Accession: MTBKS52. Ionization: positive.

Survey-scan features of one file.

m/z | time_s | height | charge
140.964 | 1083 | 2.6e1 | -
153.005 | 1083 | 2.1e1 | -
361.806 | 1083 | 1.9e1 | -
217.865 | 1083 | 1.7e1 | -
146.984 | 1083 | 1.5e1 | -
172.960 | 1083 | 1.1e1 | -
206.440 | 1083 | 8.1e0 | -
241.895 | 1084 | 3.2e1 | -
125.476 | 1084 | 9.1e0 | -
185.985 | 1084 | 3.9e1 | -
554.711 | 1085 | 7.1e0 | -
449.819 | 1085 | 6.5e0 | -
263.870 | 1085 | 3.8e1 | -
102.515 | 1085 | 9.1e0 | -
538.738 | 1085 | 7.1e0 | -
117.964 | 1086 | 1.4e1 | -
235.874 | 1086 | 6.1e0 | -
199.425 | 1086 | 4.1e0 | -
276.903 | 1086 | 3.6e1 | -
318.798 | 1086 | 3.3e1 | -
272.896 | 1086 | 8.1e0 | -
425.773 | 1086 | 7.1e0 | -
297.909 | 1086 | 7.1e0 | -
509.728 | 1087 | 2.2e1 | -
263.874 | 1087 | 4.2e1 | -
262.859 | 1087 | 2.3e1 | -
277.925 | 1087 | 8.1e0 | -
134.480 | 1087 | 5.5e0 | -
130.011 | 1087 | 4.1e0 | -
112.963 | 1088 | 3.8e1 | -
117.939 | 1088 | 2.8e1 | -
117.969 | 1088 | 1.1e1 | -
410.787 | 1088 | 1.1e1 | -
213.894 | 1088 | 9.1e0 | -
147.969 | 1089 | 2.3e1 | -
101.512 | 1089 | 4.1e0 | -
285.901 | 1090 | 2.1e1 | -
481.729 | 1090 | 1.9e1 | -
144.992 | 1090 | 1.5e1 | -
125.469 | 1090 | 6.1e0 | -
304.901 | 1090 | 2.7e1 | -
135.954 | 1090 | 7.1e0 | -
115.973 | 1091 | 4.3e1 | -
184.988 | 1091 | 1.8e1 | -
117.935 | 1091 | 1.6e1 | -
289.893 | 1091 | 1.5e1 | -
137.959 | 1091 | 5.4e0 | -
122.969 | 1091 | 4.1e0 | -
336.873 | 1091 | 4.1e0 | -
305.912 | 1092 | 2.0e1 | -
293.857 | 1092 | 1.0e1 | -
183.987 | 1093 | 1.3e1 | -
102.094 | 1093 | 1.0e1 | -
110.975 | 1093 | 7.1e0 | -
304.895 | 1093 | 2.4e1 | -
185.986 | 1093 | 2.2e1 | -
100.510 | 1093 | 1.8e1 | -
247.867 | 1093 | 1.3e1 | -
234.954 | 1093 | 1.2e1 | -
111.024 | 1094 | 3.8e1 | -
112.960 | 1094 | 2.0e1 | -
244.876 | 1094 | 1.8e1 | -
125.970 | 1094 | 8.7e0 | -
108.965 | 1094 | 8.1e0 | -
481.709 | 1094 | 8.1e0 | -
141.844 | 1094 | 4.1e0 | -
140.955 | 1095 | 1.4e1 | -
235.871 | 1095 | 1.4e1 | -
111.021 | 1096 | 2.4e1 | -
100.513 | 1096 | 1.1e1 | -
597.639 | 1096 | 5.1e0 | -
193.924 | 1096 | 1.5e1 | -
171.993 | 1096 | 6.1e0 | -
141.712 | 1096 | 3.0e0 | -
149.953 | 1097 | 1.4e1 | -
264.875 | 1097 | 9.8e0 | -
146.938 | 1097 | 9.1e0 | -
141.856 | 1097 | 7.1e0 | -
137.967 | 1098 | 1.0e1 | -
245.867 | 1098 | 6.1e0 | -
110.522 | 1098 | 5.1e0 | -
318.791 | 1098 | 1.3e1 | -
111.975 | 1099 | 4.1e1 | -
154.970 | 1099 | 2.2e1 | -
112.964 | 1099 | 1.8e1 | -
413.764 | 1099 | 4.1e0 | -
143.966 | 1099 | 4.0e1 | -
115.967 | 1099 | 2.8e1 | -
363.790 | 1099 | 2.0e1 | -
126.973 | 1099 | 1.5e1 | -
163.940 | 1099 | 6.1e0 | -
275.888 | 1100 | 1.3e1 | -
131.975 | 1100 | 1.0e1 | -
225.893 | 1100 | 4.1e0 | -
187.962 | 1101 | 7.7e0 | -
140.972 | 1102 | 1.3e1 | -
155.974 | 1102 | 7.6e0 | -
110.023 | 1103 | 1.5e1 | -
118.944 | 1103 | 2.9e1 | -
145.964 | 1103 | 1.8e1 | -
135.948 | 1103 | 1.4e1 | -
137.966 | 1104 | 1.0e1 | -
111.972 | 1104 | 2.9e1 | -
107.953 | 1105 | 9.1e0 | -
410.789 | 1105 | 6.1e0 | -
334.870 | 1105 | 4.1e0 | -
126.966 | 1106 | 9.1e0 | -
158.006 | 1106 | 5.1e0 | -
145.930 | 1106 | 2.5e1 | -
146.944 | 1106 | 1.3e1 | -
138.976 | 1107 | 6.1e0 | -
453.793 | 1108 | 1.2e1 | -
276.900 | 1108 | 1.4e1 | -
111.021 | 1108 | 1.0e1 | -
107.958 | 1108 | 9.1e0 | -
117.940 | 1109 | 2.8e1 | -
102.093 | 1109 | 1.8e1 | -
131.971 | 1109 | 9.1e0 | -
145.935 | 1109 | 2.7e1 | -
338.834 | 1109 | 7.6e0 | -
160.994 | 1110 | 1.2e1 | -
107.951 | 1110 | 9.1e0 | -
100.513 | 1110 | 5.1e0 | -
186.962 | 1111 | 3.2e1 | -
185.988 | 1111 | 1.9e1 | -
131.940 | 1111 | 8.1e0 | -
149.958 | 1111 | 6.1e0 | -
263.875 | 1111 | 2.4e1 | -
107.072 | 1112 | 6.1e0 | -
100.940 | 1113 | 1.6e1 | -
105.970 | 1113 | 5.1e0 | -
160.987 | 1113 | 1.7e1 | -
414.743 | 1114 | 5.7e0 | -
106.989 | 1114 | 4.1e0 | -
155.000 | 1114 | 3.4e1 | -
101.939 | 1114 | 4.1e0 | -
185.986 | 1115 | 1.4e1 | -
182.985 | 1115 | 2.4e1 | -
184.988 | 1115 | 1.2e1 | -
451.788 | 1115 | 4.1e0 | -
115.974 | 1116 | 1.5e1 | -
363.793 | 1116 | 9.1e0 | -
108.969 | 1116 | 6.1e0 | -
146.946 | 1117 | 1.9e1 | -
138.984 | 1117 | 6.1e0 | -
241.886 | 1118 | 1.2e1 | -
140.999 | 1118 | 1.0e1 | -
100.932 | 1118 | 1.7e1 | -
101.974 | 1118 | 6.1e0 | -
107.959 | 1119 | 9.1e0 | -
111.028 | 1119 | 7.1e0 | -
139.033 | 1120 | 5.1e0 | -
155.008 | 1120 | 2.2e1 | -
108.967 | 1121 | 5.1e0 | -
220.052 | 1121 | 5.5e0 | -
107.955 | 1122 | 1.5e1 | -
145.966 | 1123 | 1.8e1 | -
182.968 | 1124 | 1.9e1 | -
114.978 | 1124 | 1.5e1 | -
135.952 | 1125 | 2.5e1 | -
137.964 | 1125 | 5.5e0 | -
103.958 | 1125 | 5.1e0 | -
107.071 | 1125 | 5.1e0 | -
117.937 | 1126 | 3.6e1 | -
146.947 | 1126 | 1.8e1 | -
100.942 | 1126 | 1.7e1 | -
408.788 | 1126 | 1.5e1 | -
185.992 | 1126 | 1.3e1 | -
281.067 | 1126 | 6.1e0 | -
248.862 | 1126 | 5.1e0 | -
143.963 | 1127 | 3.7e1 | -
217.868 | 1127 | 4.1e0 | -
146.943 | 1128 | 1.7e1 | -
244.884 | 1128 | 4.1e0 | -
101.974 | 1128 | 6.1e0 | -
235.877 | 1129 | 7.0e0 | -
105.961 | 1129 | 6.1e0 | -
142.968 | 1129 | 3.0e1 | -
258.895 | 1129 | 2.2e1 | -
102.099 | 1129 | 1.2e1 | -
159.975 | 1130 | 2.2e1 | -
158.007 | 1130 | 4.1e0 | -
128.953 | 1131 | 2.9e1 | -
107.958 | 1131 | 1.3e1 | -
155.005 | 1131 | 2.7e1 | -
128.032 | 1131 | 4.1e0 | -
100.938 | 1132 | 1.7e1 | -
156.969 | 1132 | 5.1e0 | -
179.068 | 1132 | 5.1e0 | -
139.966 | 1132 | 2.9e1 | -
142.963 | 1132 | 2.5e1 | -
241.885 | 1132 | 1.4e1 | -
111.975 | 1133 | 8.1e0 | -
186.962 | 1133 | 2.0e1 | -
163.948 | 1134 | 1.6e1 | -
145.964 | 1134 | 1.5e1 | -
100.934 | 1134 | 1.2e1 | -
128.032 | 1134 | 4.1e0 | -
130.970 | 1135 | 2.7e1 | -
184.989 | 1135 | 8.3e0 | -
263.876 | 1135 | 1.2e1 | -
146.941 | 1136 | 1.7e1 | -
107.952 | 1136 | 1.4e1 | -
117.937 | 1138 | 3.2e1 | -
163.943 | 1138 | 1.8e1 | -
139.966 | 1139 | 2.1e1 | -
160.992 | 1139 | 1.5e1 | -
144.956 | 1139 | 6.2e0 | -
101.945 | 1139 | 4.1e0 | -
408.810 | 1139 | 9.1e0 | -
102.951 | 1139 | 3.4e0 | -
143.963 | 1140 | 3.0e1 | -
111.966 | 1140 | 5.1e0 | -
142.960 | 1141 | 2.0e1 | -
160.998 | 1142 | 1.4e1 | -
107.953 | 1142 | 1.6e1 | -
201.012 | 1142 | 9.1e0 | -
156.976 | 1143 | 6.1e0 | -
111.034 | 1143 | 7.1e0 | -
138.971 | 1144 | 4.1e0 | -
143.966 | 1144 | 3.0e1 | -
142.966 | 1144 | 2.7e1 | -
156.020 | 1144 | 4.6e0 | -
107.961 | 1145 | 1.2e1 | -
116.951 | 1145 | 5.1e0 | -
217.857 | 1145 | 4.1e0 | -
114.971 | 1145 | 1.1e1 | -
160.992 | 1146 | 1.1e1 | -
163.950 | 1147 | 1.4e1 | -
263.877 | 1147 | 1.0e1 | -
156.969 | 1147 | 5.1e0 | -
143.962 | 1147 | 2.8e1 | -
107.072 | 1149 | 5.1e0 | -
128.952 | 1150 | 2.7e1 | -
237.953 | 1151 | 4.1e0 | -
117.943 | 1151 | 2.9e1 | -
146.940 | 1152 | 1.6e1 | -
102.095 | 1152 | 1.4e1 | -
408.788 | 1152 | 9.1e0 | -
137.969 | 1152 | 6.1e0 | -
235.873 | 1152 | 8.2e0 | -
154.971 | 1152 | 7.9e0 | -
185.984 | 1153 | 1.2e1 | -
114.975 | 1153 | 1.3e1 | -
155.012 | 1154 | 2.4e1 | -
184.991 | 1154 | 4.1e0 | -
149.957 | 1154 | 5.1e0 | -
154.968 | 1156 | 6.1e0 | -
107.069 | 1156 | 5.3e0 | -
186.959 | 1157 | 1.8e1 | -
179.075 | 1157 | 6.1e0 | -
135.949 | 1157 | 3.2e1 | -
141.002 | 1157 | 4.1e0 | -
106.999 | 1158 | 5.1e0 | -
102.958 | 1158 | 6.1e0 | -
118.944 | 1159 | 3.2e1 | -
128.958 | 1160 | 3.0e1 | -
102.094 | 1160 | 1.4e1 | -
453.798 | 1160 | 1.0e1 | -
201.017 | 1161 | 8.1e0 | -
107.956 | 1161 | 1.6e1 | -
118.947 | 1162 | 3.5e1 | -
101.965 | 1163 | 5.2e0 | -
160.994 | 1163 | 8.1e0 | -
146.944 | 1164 | 1.3e1 | -
114.968 | 1164 | 1.1e1 | -
262.858 | 1165 | 7.1e0 | -
195.912 | 1165 | 4.1e0 | -
128.956 | 1166 | 2.5e1 | -
100.934 | 1166 | 1.0e1 | -
102.093 | 1167 | 1.7e1 | -
185.990 | 1168 | 1.6e1 | -
